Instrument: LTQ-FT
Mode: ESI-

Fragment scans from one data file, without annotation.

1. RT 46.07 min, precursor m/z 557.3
{511.2 : 999 | 349.3 : 19}

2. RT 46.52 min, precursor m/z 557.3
{511.1 : 386 | 349.3 : 999 | 305.3 : 11}

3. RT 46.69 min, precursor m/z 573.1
{555.2 : 179 | 531.2 : 27 | 529.2 : 541 | 511.3 : 186 | 489.2 : 17 | 487.2 : 75 | 485.3 : 36 | 472.2 : 49 | 471.2 : 74 | 463.1 : 30 | 451.2 : 29 | 447.1 : 999 | 421.2 : 103 | 420.5 : 34 | 409.1 : 37 | 407.1 : 14 | 403.2 : 19 | 377.2 : 16 | 367.2 : 27 | 349.3 : 45 | 327.1 : 22 | 325.0 : 22 | 323.2 : 69 | 289.2 : 20 | 285.2 : 42 | 283.1 : 195 | 255.0 : 44 | 245.2 : 16}

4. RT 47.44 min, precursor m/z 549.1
{505.2 : 999}

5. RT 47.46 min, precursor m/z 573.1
{555.1 : 126 | 531.1 : 29 | 529.1 : 454 | 511.1 : 132 | 489.2 : 14 | 487.1 : 42 | 485.3 : 22 | 472.2 : 27 | 471.1 : 27 | 463.2 : 34 | 451.2 : 26 | 447.1 : 999 | 421.2 : 61 | 420.2 : 22 | 419.2 : 14 | 409.2 : 24 | 407.2 : 13 | 367.0 : 17 | 349.1 : 20 | 327.1 : 24 | 325.1 : 13 | 323.1 : 40 | 297.1 : 16 | 289.0 : 15 | 285.2 : 34 | 283.1 : 119 | 255.1 : 23 | 245.1 : 19}

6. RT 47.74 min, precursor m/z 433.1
{283.1 : 11 | 271.1 : 999}

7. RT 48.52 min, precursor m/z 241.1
{223.1 : 19 | 197.1 : 999 | 181.1 : 17 | 179.1 : 16}

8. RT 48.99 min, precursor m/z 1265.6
{1248.5 : 462 | 1247.4 : 246 | 1230.5 : 12 | 1221.5 : 24 | 1204.6 : 81 | 1203.6 : 69 | 1132.5 : 37 | 1131.4 : 13 | 1104.4 : 18 | 1086.6 : 68 | 1085.3 : 45 | 1042.2 : 16 | 928.5 : 268 | 927.5 : 294 | 910.6 : 21 | 909.7 : 34 | 514.1 : 199 | 513.1 : 999 | 495.1 : 11 | 469.2 : 12 | 451.2 : 35 | 423.1 : 21 | 355.2 : 20}

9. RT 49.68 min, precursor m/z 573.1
{555.2 : 163 | 531.1 : 25 | 529.1 : 572 | 511.2 : 182 | 493.2 : 18 | 489.2 : 25 | 487.3 : 78 | 485.2 : 30 | 472.1 : 53 | 471.2 : 75 | 463.3 : 42 | 451.1 : 37 | 447.1 : 999 | 443.2 : 15 | 421.2 : 78 | 420.5 : 25 | 409.2 : 27 | 403.3 : 22 | 367.1 : 22 | 349.2 : 34 | 327.1 : 25 | 325.1 : 16 | 323.1 : 69 | 289.2 : 16 | 285.2 : 41 | 283.1 : 205 | 255.1 : 43 | 245.1 : 25}

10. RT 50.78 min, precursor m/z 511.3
{449.4 : 138 | 409.3 : 501 | 367.3 : 999 | 349.4 : 35}

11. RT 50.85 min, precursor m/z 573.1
{555.1 : 271 | 529.2 : 408 | 511.1 : 107 | 489.2 : 13 | 487.2 : 37 | 485.2 : 17 | 472.2 : 25 | 471.2 : 28 | 463.1 : 36 | 451.2 : 17 | 447.1 : 999 | 421.2 : 32 | 420.1 : 30 | 419.1 : 13 | 409.3 : 11 | 403.1 : 11 | 367.2 : 14 | 349.1 : 12 | 327.2 : 30 | 325.1 : 25 | 323.2 : 43 | 285.1 : 43 | 283.1 : 91 | 255.1 : 15 | 245.1 : 16}

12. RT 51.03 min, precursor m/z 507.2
{461.2 : 999}

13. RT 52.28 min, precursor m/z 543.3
{497.1 : 244 | 335.3 : 999 | 282.1 : 14}

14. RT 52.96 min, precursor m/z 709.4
{663.5 : 999 | 587.0 : 10 | 419.1 : 15}

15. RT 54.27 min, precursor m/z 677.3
{453.4 : 999}

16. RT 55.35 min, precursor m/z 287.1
{269.1 : 26 | 243.2 : 14 | 161.0 : 999 | 124.9 : 514}

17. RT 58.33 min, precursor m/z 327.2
{309.2 : 999 | 291.2 : 560 | 283.2 : 11 | 273.2 : 24 | 269.2 : 58 | 265.2 : 15 | 257.4 : 12 | 251.2 : 86 | 247.2 : 30 | 239.1 : 207 | 237.2 : 13 | 229.2 : 266 | 221.2 : 73 | 211.1 : 108 | 209.2 : 38 | 201.1 : 90 | 193.2 : 14 | 185.2 : 16 | 183.1 : 23 | 171.1 : 219 | 155.0 : 18 | 137.0 : 11}

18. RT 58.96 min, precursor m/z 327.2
{309.2 : 601 | 307.2 : 42 | 291.3 : 999 | 289.2 : 37 | 279.3 : 25 | 273.2 : 85 | 269.2 : 275 | 251.2 : 212 | 247.2 : 46 | 239.2 : 167 | 233.2 : 51 | 229.2 : 292 | 225.1 : 18 | 223.2 : 28 | 221.2 : 66 | 213.2 : 36 | 211.1 : 784 | 209.2 : 51 | 207.2 : 21 | 201.2 : 31 | 195.1 : 68 | 193.1 : 29 | 183.1 : 496 | 179.2 : 14 | 177.1 : 14 | 171.1 : 257 | 165.1 : 14 | 125.1 : 29}

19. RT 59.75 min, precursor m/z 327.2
{309.3 : 549 | 307.3 : 32 | 297.3 : 12 | 291.3 : 999 | 289.2 : 20 | 273.2 : 47 | 269.3 : 296 | 265.3 : 13 | 255.2 : 16 | 251.2 : 193 | 247.1 : 22 | 243.2 : 20 | 241.1 : 18 | 239.2 : 44 | 233.2 : 53 | 229.2 : 11 | 225.4 : 14 | 223.2 : 26 | 221.2 : 12 | 217.2 : 11 | 213.1 : 36 | 211.1 : 804 | 207.2 : 19 | 195.2 : 69 | 193.1 : 17 | 183.1 : 563 | 181.3 : 10 | 125.0 : 12}

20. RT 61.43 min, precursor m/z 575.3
{530.4 : 999 | 529.6 : 106}

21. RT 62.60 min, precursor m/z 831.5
{575.4 : 168 | 571.4 : 275 | 553.3 : 999 | 497.7 : 11 | 413.3 : 50 | 409.3 : 28 | 391.3 : 543 | 367.5 : 11 | 315.2 : 12 | 297.1 : 180 | 277.3 : 208 | 259.0 : 20 | 255.3 : 540 | 241.0 : 215}

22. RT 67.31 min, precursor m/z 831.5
{813.4 : 12 | 671.4 : 17 | 593.4 : 14 | 575.4 : 202 | 571.2 : 208 | 553.4 : 999 | 413.2 : 77 | 409.2 : 27 | 391.2 : 576 | 315.1 : 35 | 297.1 : 140 | 277.3 : 175 | 255.3 : 620 | 241.1 : 200}

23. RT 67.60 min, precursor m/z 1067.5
{1049.4 : 781 | 1025.5 : 102 | 968.4 : 71 | 967.4 : 836 | 941.6 : 177 | 921.5 : 404 | 903.7 : 72 | 879.3 : 141 | 859.4 : 100 | 759.4 : 59 | 751.4 : 20 | 741.5 : 752 | 733.4 : 93 | 723.4 : 123 | 715.3 : 19 | 697.4 : 18 | 679.4 : 50 | 651.6 : 65 | 583.4 : 173 | 581.4 : 56 | 571.3 : 36 | 563.5 : 181 | 551.5 : 999 | 465.0 : 18 | 457.4 : 80 | 455.4 : 30 | 437.5 : 73 | 425.5 : 107}

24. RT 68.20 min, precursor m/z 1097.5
{1079.4 : 244 | 1055.6 : 14 | 1053.5 : 29 | 1035.4 : 45 | 997.4 : 88 | 991.5 : 15 | 963.5 : 17 | 917.4 : 46 | 891.7 : 10 | 759.5 : 167 | 513.2 : 999 | 495.0 : 24 | 451.3 : 57 | 423.3 : 35 | 355.0 : 71 | 337.2 : 47}

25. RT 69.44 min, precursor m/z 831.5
{593.5 : 25 | 575.4 : 188 | 571.4 : 282 | 553.4 : 999 | 413.3 : 94 | 409.3 : 29 | 391.3 : 458 | 297.1 : 174 | 277.2 : 216 | 259.2 : 19 | 255.3 : 612 | 241.1 : 175}

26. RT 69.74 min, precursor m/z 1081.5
{1063.4 : 152 | 1037.6 : 20 | 1019.5 : 50 | 981.5 : 45 | 963.3 : 12 | 917.2 : 11 | 759.4 : 42 | 497.1 : 999 | 479.2 : 34 | 453.1 : 22 | 435.1 : 62 | 409.3 : 15 | 407.2 : 27 | 405.1 : 14 | 339.1 : 59 | 321.2 : 63}

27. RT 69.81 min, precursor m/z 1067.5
{1049.4 : 713 | 1025.3 : 100 | 968.6 : 37 | 967.5 : 999 | 949.5 : 33 | 941.6 : 108 | 921.5 : 279 | 903.4 : 66 | 879.4 : 325 | 759.4 : 50 | 751.4 : 33 | 741.3 : 239 | 733.4 : 135 | 723.3 : 121 | 715.4 : 22 | 651.4 : 358 | 615.3 : 27 | 593.6 : 15 | 583.4 : 157 | 581.3 : 13 | 571.5 : 13 | 563.4 : 66 | 551.4 : 35 | 523.6 : 16 | 469.6 : 14 | 465.2 : 19 | 457.4 : 83 | 437.3 : 43}

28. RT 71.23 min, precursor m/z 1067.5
{1049.4 : 999 | 1025.3 : 116 | 1023.9 : 31 | 1005.5 : 76 | 968.3 : 122 | 967.4 : 679 | 941.5 : 115 | 923.5 : 51 | 905.5 : 239 | 903.5 : 26 | 879.5 : 293 | 741.5 : 73 | 733.5 : 84 | 725.4 : 160 | 723.5 : 50 | 717.5 : 132 | 707.3 : 755 | 663.4 : 71 | 651.4 : 129 | 643.5 : 25 | 635.4 : 974 | 567.6 : 30 | 565.5 : 58 | 563.5 : 29 | 537.6 : 74 | 457.5 : 28 | 441.5 : 50 | 439.3 : 69}

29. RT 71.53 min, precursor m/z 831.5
{593.3 : 44 | 575.3 : 228 | 571.4 : 263 | 553.3 : 999 | 413.2 : 80 | 409.3 : 49 | 391.3 : 458 | 315.1 : 45 | 297.1 : 144 | 277.2 : 232 | 259.0 : 17 | 255.3 : 569 | 241.0 : 160}

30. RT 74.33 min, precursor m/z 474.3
{277.2 : 999 | 214.1 : 14}

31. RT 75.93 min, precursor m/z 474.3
{277.2 : 999 | 214.1 : 18 | 196.1 : 21}

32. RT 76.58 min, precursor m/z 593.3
{413.4 : 23 | 333.1 : 89 | 315.1 : 999 | 277.3 : 347 | 259.1 : 35 | 257.5 : 11 | 241.1 : 655 | 223.1 : 354 | 171.0 : 21}

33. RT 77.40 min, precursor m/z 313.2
{295.2 : 999 | 293.3 : 27 | 277.3 : 167 | 213.2 : 27 | 195.1 : 129 | 183.1 : 518 | 129.1 : 39}

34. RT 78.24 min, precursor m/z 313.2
{295.3 : 516 | 293.3 : 11 | 277.3 : 371 | 201.1 : 999 | 199.1 : 31 | 183.1 : 18 | 171.1 : 213 | 165.1 : 30 | 155.1 : 25 | 127.1 : 10 | 125.0 : 16}

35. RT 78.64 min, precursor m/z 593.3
{431.2 : 16 | 413.2 : 374 | 333.0 : 17 | 315.1 : 410 | 277.2 : 999 | 241.0 : 350 | 233.2 : 11 | 222.9 : 35}

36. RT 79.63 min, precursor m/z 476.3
{279.2 : 999 | 214.1 : 14}

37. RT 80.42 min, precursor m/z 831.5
{593.4 : 13 | 576.4 : 72 | 575.3 : 235 | 572.4 : 87 | 571.3 : 307 | 554.3 : 391 | 553.3 : 999 | 497.4 : 14 | 414.3 : 43 | 413.3 : 77 | 409.3 : 23 | 392.3 : 200 | 391.2 : 621 | 315.1 : 30 | 298.1 : 25 | 297.1 : 235 | 278.3 : 75 | 277.3 : 269 | 259.1 : 24 | 256.2 : 118 | 255.2 : 589 | 242.0 : 11 | 241.1 : 245}

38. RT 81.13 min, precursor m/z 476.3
{279.3 : 999 | 214.1 : 10 | 196.1 : 17}

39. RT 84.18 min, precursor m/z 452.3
{255.2 : 999 | 214.1 : 14}

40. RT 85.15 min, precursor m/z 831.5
{813.6 : 13 | 593.3 : 30 | 575.3 : 210 | 571.4 : 203 | 553.4 : 999 | 413.3 : 72 | 409.3 : 35 | 391.3 : 482 | 315.1 : 30 | 297.1 : 185 | 277.2 : 178 | 259.0 : 12 | 255.2 : 513 | 241.0 : 159}

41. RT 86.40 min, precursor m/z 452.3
{255.2 : 999 | 214.1 : 10 | 196.1 : 19}

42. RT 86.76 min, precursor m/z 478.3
{281.3 : 999 | 214.1 : 11}

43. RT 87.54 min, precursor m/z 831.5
{695.2 : 11 | 575.3 : 225 | 571.4 : 231 | 553.4 : 999 | 497.3 : 11 | 413.2 : 95 | 409.4 : 21 | 391.3 : 527 | 315.2 : 30 | 297.1 : 170 | 277.2 : 199 | 259.1 : 21 | 255.3 : 588 | 241.0 : 186}

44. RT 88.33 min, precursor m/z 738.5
{678.4 : 14 | 477.4 : 13 | 476.4 : 69 | 458.3 : 135 | 415.2 : 14 | 281.3 : 28 | 280.3 : 69 | 279.2 : 999 | 277.4 : 68}

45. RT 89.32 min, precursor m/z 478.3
{281.3 : 999 | 214.1 : 11 | 196.1 : 16}

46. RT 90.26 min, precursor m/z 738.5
{678.3 : 12 | 476.4 : 80 | 458.3 : 168 | 415.3 : 24 | 281.2 : 15 | 280.1 : 30 | 279.2 : 999 | 277.3 : 27}

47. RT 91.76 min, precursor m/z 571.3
{409.2 : 19 | 391.2 : 25 | 333.1 : 127 | 315.1 : 999 | 259.0 : 22 | 255.2 : 287 | 241.0 : 595 | 223.0 : 254 | 171.0 : 12}

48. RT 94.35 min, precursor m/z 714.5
{476.4 : 18 | 458.3 : 18 | 453.3 : 54 | 452.3 : 172 | 435.2 : 12 | 280.3 : 290 | 279.2 : 999 | 256.3 : 99 | 255.2 : 390}

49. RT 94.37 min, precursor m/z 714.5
{476.3 : 11 | 458.3 : 24 | 453.3 : 63 | 452.3 : 155 | 280.3 : 293 | 279.2 : 999 | 256.2 : 102 | 255.2 : 446}

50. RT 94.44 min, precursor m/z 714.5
{476.3 : 12 | 452.3 : 128 | 434.3 : 18 | 279.2 : 999 | 256.3 : 11 | 255.2 : 356}

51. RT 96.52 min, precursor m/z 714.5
{476.2 : 14 | 458.4 : 17 | 452.3 : 163 | 279.2 : 999 | 255.3 : 370}
